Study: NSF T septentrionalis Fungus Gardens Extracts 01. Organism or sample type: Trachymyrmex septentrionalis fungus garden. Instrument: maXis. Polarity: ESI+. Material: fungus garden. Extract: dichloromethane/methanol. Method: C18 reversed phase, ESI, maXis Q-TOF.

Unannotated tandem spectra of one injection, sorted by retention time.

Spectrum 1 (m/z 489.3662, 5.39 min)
# mz	Intensity
173.094	677
191.145	657
215.143	999
215.174	615
226.161	810
231.103	957
236.011	733
243.084	594
255.062	601
277.156	769
318.084	755
323.262	720
345.271	713
366.823	636
377.285	587
384.138	601
396.320	901
397.211	720
401.298	657
452.721	684
455.203	845
487.263	803

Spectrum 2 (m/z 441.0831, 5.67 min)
# mz	Intensity
175.109	115
180.047	135
187.115	121
229.163	231
233.156	116
242.146	107
244.192	111
257.163	140
271.131	107
274.927	116
289.039	107
289.135	116
321.253	123
324.987	108
329.973	124
343.008	628
361.019	954
361.074	116
365.162	149
379.031	999
380.040	209
410.199	136

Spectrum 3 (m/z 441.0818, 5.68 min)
# mz	Intensity
187.147	163
192.106	204
205.085	195
241.159	195
257.081	198
280.232	200
311.181	234
321.227	186
323.199	204
325.004	406
325.139	175
325.213	164
325.995	166
343.015	273
361.019	894
362.024	299
378.224	184
379.030	999
381.267	177
409.021	164
411.210	168
439.273	229

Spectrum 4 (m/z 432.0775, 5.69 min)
# mz	Intensity
179.106	85
186.148	70
197.145	72
213.130	75
233.154	82
239.142	106
267.011	66
291.101	73
293.199	74
325.002	490
328.993	70
331.024	119
343.009	497
344.009	105
361.022	999
362.023	120
379.034	819
380.036	109
394.271	78
429.224	85
429.290	89
430.291	67

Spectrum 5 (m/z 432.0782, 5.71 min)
# mz	Intensity
171.112	101
226.028	162
236.215	98
270.133	92
276.168	114
277.111	107
308.168	97
314.888	115
321.223	94
325.004	356
326.002	88
337.274	130
343.012	90
359.132	108
361.024	999
362.026	138
379.035	701
381.091	88
413.277	133
413.304	109
417.321	98
429.191	106

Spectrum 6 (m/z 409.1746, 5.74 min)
# mz	Intensity
189.123	55
191.060	30
192.114	43
225.158	51
233.148	25
243.092	40
247.142	50
252.192	47
255.092	32
258.152	33
263.075	39
263.111	34
265.095	52
283.134	48
286.944	50
297.025	30
299.088	60
332.949	26
335.089	43
355.217	42
369.161	35
409.175	999

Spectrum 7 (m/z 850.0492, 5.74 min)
# mz	Intensity
177.053	40
299.177	33
301.065	27
331.122	24
355.095	34
357.198	31
389.052	24
409.173	24
415.105	29
451.278	25
506.195	25
529.038	27
561.136	126
562.154	23
642.270	26
683.129	23
807.919	27
808.002	999
808.997	197
810.015	37
811.331	24
848.448	23

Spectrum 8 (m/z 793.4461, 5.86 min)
# mz	Intensity
184.073	55
191.109	54
285.184	50
309.209	42
356.095	55
364.243	48
379.245	225
379.288	60
380.253	55
385.205	42
386.228	42
437.194	999
438.197	252
439.203	49
451.047	52
509.195	45
532.661	60
545.336	44
607.052	46
624.353	42
651.098	56
674.669	54

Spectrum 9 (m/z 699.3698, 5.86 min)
# mz	Intensity
184.075	390
209.113	651
241.095	367
243.021	435
245.142	376
264.973	358
287.093	445
289.038	458
293.160	367
294.136	476
302.956	362
407.050	376
413.249	445
437.193	999
438.208	435
450.325	394
520.281	426
543.897	476
566.274	422
590.314	394
650.695	504
697.418	417

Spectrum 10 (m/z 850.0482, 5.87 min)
# mz	Intensity
184.074	26
437.195	162
438.189	45
446.216	25
808.002	999
809.001	177

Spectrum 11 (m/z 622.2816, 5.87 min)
# mz	Intensity
240.173	582
276.015	119
310.172	115
315.201	135
322.178	112
323.141	133
366.164	130
421.307	115
428.708	150
442.238	114
460.233	111
494.288	130
502.248	296
503.254	189
540.005	123
546.291	110
562.259	990
563.261	186
567.313	112
591.328	124
620.413	156
622.276	999

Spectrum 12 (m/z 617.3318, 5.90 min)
# mz	Intensity
185.095	162
189.165	187
199.025	193
199.116	155
235.136	160
240.172	999
274.070	183
290.933	183
316.982	153
345.212	149
375.214	239
393.186	159
439.115	151
471.346	201
479.240	159
491.194	164
491.278	164
501.009	162
502.260	180
517.312	220
599.250	151
599.312	311

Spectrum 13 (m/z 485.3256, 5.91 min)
# mz	Intensity
179.104	114
185.133	103
200.161	110
233.115	108
233.164	102
237.164	99
241.192	110
252.144	102
296.977	127
297.147	107
327.147	95
339.680	148
372.227	131
376.314	94
381.256	105
383.261	125
389.273	158
405.315	125
467.315	290
468.315	142
483.305	193
485.329	999

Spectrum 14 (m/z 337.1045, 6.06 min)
# mz	Intensity
203.020	65
219.077	132
224.098	71
225.113	32
233.120	110
252.114	95
256.263	212
257.268	52
263.030	53
269.153	54
292.205	56
301.223	84
318.136	55
335.068	46
337.102	999

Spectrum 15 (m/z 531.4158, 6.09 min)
# mz	Intensity
182.154	109
189.169	87
203.183	94
205.156	110
227.178	86
229.200	120
248.182	89
265.063	101
268.225	129
270.220	119
277.279	94
301.177	112
313.261	94
319.081	94
342.249	112
395.480	98
407.293	106
438.373	126
456.385	102
457.391	114
471.381	172
531.416	999

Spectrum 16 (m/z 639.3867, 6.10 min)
# mz	Intensity
197.131	123
211.128	115
226.133	129
236.170	138
269.044	141
272.086	153
277.245	154
284.105	130
303.116	132
305.169	117
313.274	129
329.657	166
341.253	118
363.213	123
406.047	120
443.203	130
461.199	123
477.329	395
478.334	120
563.235	254
577.301	135
639.381	999

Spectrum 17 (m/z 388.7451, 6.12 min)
# mz	Intensity
184.073	999
184.123	167
214.095	104
245.153	81
258.194	95
260.207	102
261.213	110
268.897	91
273.185	105
281.157	78
285.134	116
298.098	91
299.159	185
309.064	100
331.186	148
332.194	78
337.275	142
345.174	89
363.266	82
366.846	95
373.221	82
387.223	166

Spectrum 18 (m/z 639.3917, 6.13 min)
# mz	Intensity
185.050	193
185.129	206
202.106	162
244.092	151
249.186	193
300.107	200
330.069	177
381.185	206
393.150	157
442.154	170
457.343	180
465.023	218
471.220	204
477.340	233
493.327	162
506.376	164
519.737	227
553.140	160
563.264	157
567.203	171
574.302	173
639.387	999

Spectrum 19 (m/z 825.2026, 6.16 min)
# mz	Intensity
269.172	616
287.053	999
290.040	671
349.274	938
367.194	822
371.132	732
384.285	726
389.262	596
390.684	753
397.662	835
492.171	568
541.196	596
591.636	561
621.221	596
637.346	678
653.222	596
654.387	575
723.435	719
746.761	726
778.783	698
821.998	787
822.043	671

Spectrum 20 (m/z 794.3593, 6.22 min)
# mz	Intensity
184.080	52
209.135	97
233.079	49
292.208	156
293.206	105
318.227	55
319.209	108
339.246	69
347.158	52
352.225	84
413.116	61
416.092	54
426.229	50
437.207	50
458.344	67
475.262	50
615.281	57
674.317	191
734.333	538
735.330	89
735.373	75
794.354	999

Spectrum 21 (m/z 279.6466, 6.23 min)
# mz	Intensity
181.026	113
184.071	235
210.991	186
221.156	123
228.978	186
231.139	115
239.047	218
240.100	999
248.880	74
258.109	100
263.045	162
271.082	116
271.190	128
277.213	96

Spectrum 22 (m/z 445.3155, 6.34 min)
# mz	Intensity
182.078	46
195.161	80
219.141	72
220.102	79
233.152	63
259.222	42
260.152	42
264.184	45
268.983	42
274.141	48
313.271	64
321.008	58
337.113	55
337.198	69
344.993	72
369.240	42
387.996	64
389.199	48
411.210	38
419.230	45
429.290	53
445.315	999

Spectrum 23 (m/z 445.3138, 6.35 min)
# mz	Intensity
173.094	73
179.151	100
187.143	102
197.097	81
211.143	76
213.141	93
233.128	100
239.144	93
243.098	66
261.116	88
263.151	107
264.041	118
277.051	85
303.108	63
315.196	66
327.041	85
327.188	65
335.992	75
348.281	70
401.298	69
409.223	63
445.314	999

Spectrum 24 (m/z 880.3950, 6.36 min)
# mz	Intensity
178.082	39
184.073	79
248.131	40
255.074	40
270.125	39
313.017	43
331.229	43
342.692	44
351.128	43
431.456	57
445.393	40
456.211	40
479.231	39
487.312	46
630.594	40
716.459	44
735.026	40
760.380	64
795.135	45
820.378	215
821.381	105
880.395	999

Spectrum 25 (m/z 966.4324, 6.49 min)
# mz	Intensity
175.154	59
313.277	47
367.250	61
373.048	58
393.704	49
399.166	47
460.384	49
465.306	58
476.275	48
480.137	52
532.659	69
569.292	61
678.251	46
696.238	52
709.367	52
719.350	50
846.400	99
906.420	134
907.414	101
913.606	47
963.523	50
966.424	999

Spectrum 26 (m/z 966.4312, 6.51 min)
# mz	Intensity
202.153	74
222.118	71
305.133	73
344.242	83
389.225	70
424.120	73
426.668	69
437.207	70
469.211	80
490.760	79
533.222	77
644.767	118
653.799	84
704.073	79
768.460	70
846.405	77
847.367	101
871.216	80
906.399	126
906.469	74
907.410	177
966.433	999

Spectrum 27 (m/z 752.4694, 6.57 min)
# mz	Intensity
184.074	999
197.084	117
273.154	135
280.162	128
321.117	123
326.994	123
337.273	115
357.135	112
361.275	150
367.656	130
409.222	128
412.383	166
413.286	156
417.338	126
452.212	165
503.045	136
521.306	168
592.343	130
629.334	135
687.517	120
711.950	515
723.373	128

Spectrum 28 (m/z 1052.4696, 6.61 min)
# mz	Intensity
281.046	84
289.144	76
293.209	69
398.262	62
435.947	101
451.012	64
453.271	75
461.227	62
467.239	95
517.303	64
529.256	99
532.357	94
553.346	74
610.329	63
655.354	64
670.302	67
699.434	83
760.450	88
808.851	90
922.001	83
992.469	98
1052.465	999

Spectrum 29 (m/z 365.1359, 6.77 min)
# mz	Intensity
245.149	172
253.147	206
255.208	98
283.284	150
284.291	500
287.163	97
291.007	125
314.006	183
321.120	106
323.931	60
363.220	137
365.135	999

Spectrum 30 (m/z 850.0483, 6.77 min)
# mz	Intensity
184.075	111
267.154	27
297.159	25
355.189	28
365.098	27
365.138	52
371.204	25
376.182	27
425.705	27
476.296	30
479.312	26
505.151	33
521.316	27
634.398	29
641.489	25
702.417	26
807.927	26
807.997	999
809.013	162
809.808	34
810.015	79
812.980	26
